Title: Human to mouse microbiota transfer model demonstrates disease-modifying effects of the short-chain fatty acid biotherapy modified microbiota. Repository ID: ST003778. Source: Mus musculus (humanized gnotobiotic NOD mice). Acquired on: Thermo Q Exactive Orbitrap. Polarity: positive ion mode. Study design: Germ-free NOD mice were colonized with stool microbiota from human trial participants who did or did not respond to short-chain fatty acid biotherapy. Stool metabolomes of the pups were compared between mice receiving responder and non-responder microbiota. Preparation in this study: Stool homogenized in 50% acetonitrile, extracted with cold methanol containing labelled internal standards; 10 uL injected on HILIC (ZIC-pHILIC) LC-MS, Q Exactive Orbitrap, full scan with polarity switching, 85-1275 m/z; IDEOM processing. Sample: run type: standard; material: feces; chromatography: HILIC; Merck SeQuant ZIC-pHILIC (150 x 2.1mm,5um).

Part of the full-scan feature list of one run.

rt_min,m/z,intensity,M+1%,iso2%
27.10,88.0754,2.5e5,-,-
27.10,212.9290,2.3e5,-,-
27.10,125.0198,1.7e5,-,-
27.10,212.1728,1.6e5,-,-
27.10,333.1672,1.3e5,-,-
27.10,154.9164,9.2e4,-,-
27.10,139.9634,8.8e4,-,-
27.10,415.2459,8.5e4,-,-
27.12,244.1910,3.8e5,-,-
27.12,159.0082,3.8e5,-,-
27.12,311.1858,1.9e5,-,-
27.12,230.1753,1.4e5,-,-
27.12,175.1122,1.1e5,-,-
27.12,459.2734,8.6e4,-,-
27.12,281.1747,8.3e4,-,-
27.12,140.9594,7.5e4,-,-
27.13,295.1913,4.1e5,18,-
27.13,212.1229,4.0e5,-,-
27.13,290.9062,3.5e5,-,-
27.13,168.9986,2.2e5,-,-
27.13,197.9543,2.0e5,-,-
27.13,145.1338,1.9e5,-,-
27.13,142.0978,1.8e5,-,-
27.13,114.0663,1.6e5,-,-
27.13,262.1439,1.5e5,-,-
27.13,332.1862,1.3e5,-,-
27.13,328.2120,1.3e5,-,-
27.13,465.2056,1.1e5,-,-
27.13,117.1024,9.2e4,-,-
27.13,275.1637,9.1e4,-,-
27.13,132.0658,8.9e4,-,-
27.13,168.0299,8.0e4,-,-
27.15,128.1184,2.9e5,-,-
27.15,140.0821,2.6e5,-,-
27.15,168.0694,2.4e5,-,-
27.15,281.1286,2.3e5,-,-
27.15,87.0918,2.2e5,-,-
27.15,352.9089,2.2e5,-,-
27.15,98.0714,1.9e5,-,-
27.15,246.2067,1.6e5,-,-
27.15,111.0919,1.5e5,-,-
27.15,212.0188,1.4e5,-,-
27.15,133.0974,1.4e5,-,-
27.15,204.0358,1.3e5,-,-
27.15,137.0461,1.2e5,-,-
27.15,276.9289,1.2e5,-,-
27.15,125.1075,1.2e5,-,-
27.15,141.1026,1.2e5,-,-
27.15,116.0820,1.1e5,-,-
27.15,361.1761,9.7e4,-,-
27.15,141.0660,8.3e4,-,-
27.15,139.0755,8.2e4,-,-
27.16,179.1072,3.9e5,-,-
27.16,191.9993,2.6e5,-,-
27.16,167.0345,2.6e5,-,-
27.16,273.0761,2.4e5,-,-
27.16,124.0872,2.1e5,-,-
27.16,293.1748,1.7e5,-,-
27.16,198.9515,1.6e5,-,-
27.16,137.0817,1.4e5,-,-
27.16,132.1022,1.4e5,-,-
27.16,157.0975,1.3e5,-,-
27.16,259.1909,7.7e4,-,-
27.18,85.0761,2.9e5,-,-
27.18,275.9320,2.7e5,-,-
27.18,486.0201,1.6e5,-,-
27.18,119.0858,1.3e5,-,-
27.18,147.1130,1.2e5,-,-
27.18,265.1792,1.0e5,-,-
27.18,168.1022,9.1e4,-,-
27.19,136.0218,2.2e5,-,-
27.19,115.0868,1.7e5,-,-
27.19,236.0065,1.6e5,-,-
27.19,182.0818,1.5e5,-,-
27.19,259.1694,1.2e5,-,-
27.19,474.8937,1.1e5,-,-
27.19,169.0861,1.1e5,-,-
27.19,173.0811,9.8e4,-,-
27.19,120.0238,9.0e4,-,-
27.19,115.0756,8.2e4,-,-
27.19,129.0660,7.9e4,-,-
27.21,312.9869,2.4e5,-,-
27.21,174.0014,1.9e5,-,-
27.21,295.9729,1.8e5,-,-
27.21,160.0972,1.6e5,-,-
27.21,114.0552,1.1e5,-,-
27.21,128.0820,1.0e5,-,-
27.21,298.1436,9.9e4,-,-
27.22,396.9166,2.8e5,-,-
27.22,191.1796,1.8e5,-,-
27.22,143.1070,1.5e5,-,-
27.22,223.1534,1.4e5,-,-
27.24,185.1175,1.5e5,-,-
27.24,195.0659,1.3e5,-,-
27.24,208.1335,1.2e5,-,-
27.26,215.0945,3.9e5,-,-
27.26,347.2496,3.6e5,-,-
27.26,113.0711,3.2e5,-,-
27.26,181.1225,2.3e5,-,-
27.26,163.1121,2.2e5,-,-
27.26,237.1855,2.1e5,-,-
27.27,119.0397,2.6e5,-,-
27.27,277.7311,2.2e5,-,-
27.27,141.1137,1.8e5,-,-
27.29,167.1071,2.4e5,-,-
27.29,135.1018,2.3e5,-,-
27.29,253.2166,2.1e5,-,-
27.29,130.9668,1.9e5,-,-
27.30,332.2582,2.6e5,-,-
27.30,125.0962,1.7e5,-,-
27.32,250.1191,2.8e5,-,-
27.33,515.3491,3.3e5,-,-
27.33,258.2066,2.7e5,-,-
27.33,150.0554,2.6e5,-,-
27.33,171.1385,2.4e5,-,-
27.33,130.0865,2.4e5,-,-
27.33,117.0660,2.3e5,-,-
27.35,169.0976,3.9e5,-,-
27.35,268.1911,3.5e5,-,-
27.35,127.0868,3.5e5,-,-
27.35,243.1701,2.6e5,-,-
27.36,153.1278,2.5e5,-,-
27.38,255.2320,2.6e5,-,-
27.39,131.1069,4.1e5,-,-
27.39,190.1081,3.7e5,-,-
27.41,406.2233,4.0e5,-,-
27.41,159.1130,4.0e5,-,-
27.41,151.0971,3.6e5,-,-
27.41,118.0653,3.4e5,-,-
27.41,428.8904,3.3e5,-,-
27.42,210.1496,3.1e5,-,-
27.44,209.1552,4.1e5,-,-
27.44,85.1270,3.8e5,-,-
27.44,242.1753,3.6e5,-,-
27.46,117.0700,3.7e5,-,-
27.46,191.1799,3.4e5,-,-
27.50,348.7589,3.9e5,-,-
27.50,250.1192,3.8e5,-,-
27.50,234.1484,3.5e5,-,-
27.52,163.1233,3.8e5,-,-
27.53,286.2012,4.1e5,-,-
27.53,211.1704,4.0e5,-,-
27.53,224.1756,3.9e5,-,-
27.53,151.0867,2.7e5,-,-
27.55,191.1647,4.1e5,-,-
27.55,236.1647,3.4e5,-,-
27.55,92.0425,3.4e5,-,-
27.56,117.0701,3.6e5,-,-
27.56,173.1291,3.5e5,-,-
27.56,173.0812,3.1e5,-,-
27.58,185.1291,3.9e5,-,-
27.58,212.1285,3.4e5,-,-
27.61,155.0817,4.1e5,-,-
27.61,227.1945,3.9e5,-,-
27.61,223.1700,2.6e5,-,-
27.62,235.0806,3.3e5,-,-
27.64,241.1914,3.2e5,-,-
27.64,116.0709,2.7e5,-,-
27.65,241.1546,3.7e5,-,-
27.65,169.0974,3.0e5,-,-
27.67,219.0477,3.7e5,-,-
27.69,159.1130,3.4e5,-,-
27.69,251.1645,3.0e5,-,-
27.70,117.0912,3.5e5,-,-
27.70,210.1492,3.2e5,-,-
27.70,566.4283,3.2e5,-,-
27.72,271.2266,4.0e5,-,-
27.73,186.1493,3.7e5,-,-
27.73,179.1069,3.7e5,-,-
27.73,166.0503,3.2e5,-,-
27.73,223.1809,2.3e5,-,-
27.76,250.1192,3.4e5,-,-
27.78,227.2130,3.7e5,-,-
27.78,145.0973,2.9e5,-,-
27.78,173.1289,2.5e5,-,-
27.79,340.1039,3.7e5,-,-
27.81,136.0759,3.6e5,-,-
27.81,118.0864,3.5e5,-,-
27.81,95.0604,3.3e5,-,-
27.82,214.1002,3.6e5,-,-
27.84,142.0866,3.0e5,-,-
27.85,152.0708,3.9e5,-,-
27.85,227.1365,3.0e5,-,-
27.87,157.0976,2.2e5,-,-
27.90,202.9219,3.7e5,-,-
27.90,195.1025,2.4e5,-,-
27.92,123.0405,2.5e5,-,-
27.95,194.1544,3.0e5,-,-
27.95,316.2860,2.9e5,-,-
27.95,158.1180,2.6e5,-,-
27.96,177.1280,4.1e5,-,-
27.96,162.9295,3.4e5,-,-
28.01,165.0662,3.9e5,-,-
28.01,173.1370,3.0e5,-,-
28.01,128.0708,2.8e5,-,-
28.02,202.2170,3.3e5,-,-
28.04,195.1023,3.5e5,-,-
28.04,250.1191,3.1e5,-,-
28.04,274.9107,2.9e5,-,-
28.04,370.2332,2.8e5,-,-
